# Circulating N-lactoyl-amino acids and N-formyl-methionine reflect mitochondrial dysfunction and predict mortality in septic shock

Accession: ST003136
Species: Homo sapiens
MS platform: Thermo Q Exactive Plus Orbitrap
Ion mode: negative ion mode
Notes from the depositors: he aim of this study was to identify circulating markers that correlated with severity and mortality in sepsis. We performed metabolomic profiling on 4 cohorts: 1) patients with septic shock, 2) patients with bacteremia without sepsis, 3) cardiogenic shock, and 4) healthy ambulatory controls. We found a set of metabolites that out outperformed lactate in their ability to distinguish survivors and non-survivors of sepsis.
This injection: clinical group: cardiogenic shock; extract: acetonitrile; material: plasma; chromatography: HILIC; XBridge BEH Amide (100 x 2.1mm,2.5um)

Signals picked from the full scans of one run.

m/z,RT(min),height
388.713,3.94,6.0e4
446.671,3.94,6.0e4
192.023,3.94,5.9e4
458.651,3.94,4.5e4
404.687,3.94,4.5e4
134.047,3.94,4.2e4
185.022,3.94,4.0e4
160.062,3.96,3.9e5
377.093,3.96,1.7e5
172.098,3.96,1.3e5
236.057,3.96,5.4e4
169.087,3.96,2.9e4
122.036,3.96,2.8e4
99.046,3.98,6.1e5
131.071,3.98,4.2e5
197.808,3.98,4.0e5
199.805,3.98,1.9e5
140.913,3.98,1.1e5
232.976,3.98,6.9e4
74.962,3.98,5.7e4
257.044,4.00,1.2e5
114.936,4.00,1.1e5
127.001,4.00,9.0e4
142.910,4.00,8.0e4
143.021,4.00,5.6e4
259.041,4.00,4.8e4
221.067,4.00,4.5e4
236.971,4.00,3.8e4
242.985,4.00,3.6e4
182.032,4.02,3.2e5
376.959,4.02,2.4e5
378.956,4.02,2.3e5
613.906,4.02,1.6e5
209.013,4.02,1.4e5
261.008,4.02,1.1e5
250.982,4.02,1.1e5
380.953,4.02,9.1e4
434.917,4.02,8.8e4
394.930,4.02,7.8e4
311.912,4.02,7.5e4
392.933,4.02,7.2e4
116.934,4.02,5.7e4
615.903,4.02,5.6e4
102.038,4.02,3.9e4
357.159,4.02,3.4e4
539.250,4.04,6.0e5
243.018,4.04,5.9e5
121.030,4.04,5.5e5
285.086,4.04,4.5e5
227.104,4.04,4.1e5
84.951,4.04,4.0e5
312.909,4.04,3.3e5
215.068,4.04,1.7e5
314.906,4.04,1.6e5
259.018,4.04,1.5e5
443.157,4.04,1.3e5
144.030,4.04,9.4e4
299.071,4.04,8.4e4
398.105,4.04,7.1e4
98.949,4.04,5.3e4
319.000,4.06,6.6e5
367.105,4.06,5.8e5
277.015,4.06,5.5e5
545.072,4.06,3.1e5
204.080,4.06,2.9e5
142.066,4.06,2.4e5
303.012,4.06,1.9e5
288.060,4.06,1.9e5
547.069,4.06,1.8e5
371.105,4.06,1.8e5
334.974,4.06,1.3e5
445.129,4.06,1.3e5
231.078,4.06,1.3e5
561.047,4.06,8.9e4
350.114,4.06,8.8e4
327.652,4.06,8.7e4
771.144,4.06,7.2e4
378.242,4.06,6.7e4
106.041,4.06,6.6e4
283.030,4.08,8.5e5
288.986,4.08,6.2e5
351.110,4.08,4.6e5
147.030,4.08,4.6e5
400.098,4.08,4.5e5
367.151,4.08,4.2e5
119.947,4.08,4.0e5
216.981,4.08,3.5e5
238.055,4.08,2.9e5
282.033,4.08,2.5e5
318.106,4.08,2.3e5
279.012,4.08,2.1e5
196.008,4.08,2.0e5
117.034,4.08,1.7e5
192.998,4.08,1.5e5
115.921,4.08,1.5e5
366.109,4.08,1.4e5
442.142,4.08,1.3e5
713.185,4.08,1.3e5
342.066,4.08,1.0e5
315.097,4.08,9.9e4
